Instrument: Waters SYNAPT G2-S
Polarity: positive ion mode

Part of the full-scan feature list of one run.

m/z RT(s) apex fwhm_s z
360.955 1067 3.0e2 19 -
326.009 1067 2.5e2 18 -
269.033 1067 2.5e2 20 -
203.062 1067 2.3e2 32 -
271.167 1067 2.0e2 13 -
482.950 1067 1.8e2 19 -
107.009 1067 1.7e2 26 -
233.079 1068 2.3e2 17 -
688.195 1068 2.0e2 19 -
438.911 1068 2.0e2 7 -
129.102 1068 1.8e2 23 -
247.005 1069 2.9e2 14 -
339.970 1069 2.2e2 6 -
209.152 1069 1.7e2 7 -
199.978 1070 2.5e2 12 -
541.987 1070 2.4e2 35 -
399.248 1070 2.0e2 9 -
518.942 1070 1.9e2 11 -
459.481 1070 1.6e2 5 -
437.204 1070 1.5e2 10 -
402.963 1070 1.5e2 7 -
303.017 1071 2.4e2 5 -
264.998 1071 2.0e2 17 -
264.989 1071 2.0e2 18 -
345.077 1071 1.8e2 11 -
682.997 1071 1.7e2 11 -
300.989 1072 2.4e2 11 -
258.958 1072 1.8e2 23 -
269.302 1072 1.4e2 14 -
282.997 1073 2.6e2 14 -
427.054 1073 1.9e2 9 -
400.950 1074 2.3e2 16 -
526.006 1074 2.3e2 5 -
520.952 1074 2.2e2 9 -
638.966 1074 2.0e2 7 -
294.930 1074 2.0e2 9 -
316.996 1074 1.7e2 12 -
457.271 1074 1.6e2 5 -
104.992 1075 3.8e2 29 -
551.632 1075 2.4e2 11 -
835.227 1075 2.2e2 7 -
202.070 1075 1.6e2 7 -
327.011 1075 1.6e2 9 -
625.309 1075 1.6e2 30 -
100.979 1075 1.5e2 22 -
145.027 1076 4.1e2 9 -
288.038 1076 3.0e2 10 -
370.019 1076 2.9e2 16 -
230.248 1076 1.5e2 9 -
406.990 1077 3.5e2 20 -
194.153 1077 2.8e2 8 -
409.271 1077 1.7e2 18 -
233.076 1077 1.7e2 15 -
298.974 1077 1.6e2 14 -
424.973 1077 1.4e2 10 -
452.916 1078 2.4e2 51 -
801.241 1078 2.1e2 17 -
613.181 1078 2.1e2 18 -
502.966 1078 2.0e2 16 -
762.213 1078 2.0e2 18 -
800.245 1078 1.8e2 17 -
335.123 1078 1.6e2 12 -
291.073 1078 1.5e2 30 -
430.240 1078 1.4e2 11 -
100.024 1079 3.5e2 13 -
243.987 1079 2.9e2 10 -
283.003 1079 2.4e2 7 -
260.993 1079 2.3e2 17 -
622.982 1079 2.2e2 11 -
834.250 1079 2.1e2 10 -
127.028 1079 2.1e2 14 -
320.294 1079 1.4e2 17 -
175.132 1080 2.4e2 45 -
732.140 1080 1.9e2 11 -
527.008 1082 3.8e2 10 -
541.982 1082 3.5e2 8 -
487.506 1082 2.9e2 8 -
126.030 1082 2.5e2 30 -
715.158 1082 2.2e2 12 -
183.060 1082 1.9e2 9 -
345.073 1082 1.7e2 9 -
260.955 1083 4.2e2 18 -
282.998 1084 2.7e2 21 -
172.943 1084 2.4e2 15 -
148.087 1084 1.8e2 8 -
402.968 1084 1.7e2 21 -
638.962 1084 1.6e2 35 -
693.178 1085 4.1e2 11 -
101.021 1085 3.2e2 10 -
705.129 1085 2.6e2 5 -
226.023 1085 2.3e2 24 -
578.944 1085 2.2e2 9 -
103.075 1085 2.1e2 23 -
335.342 1085 1.8e2 19 -
551.626 1085 1.7e2 11 -
294.928 1085 1.6e2 14 -
240.002 1086 3.5e2 15 -
711.211 1086 2.1e2 7 -
781.152 1086 2.1e2 18 -
213.111 1086 1.5e2 18 -
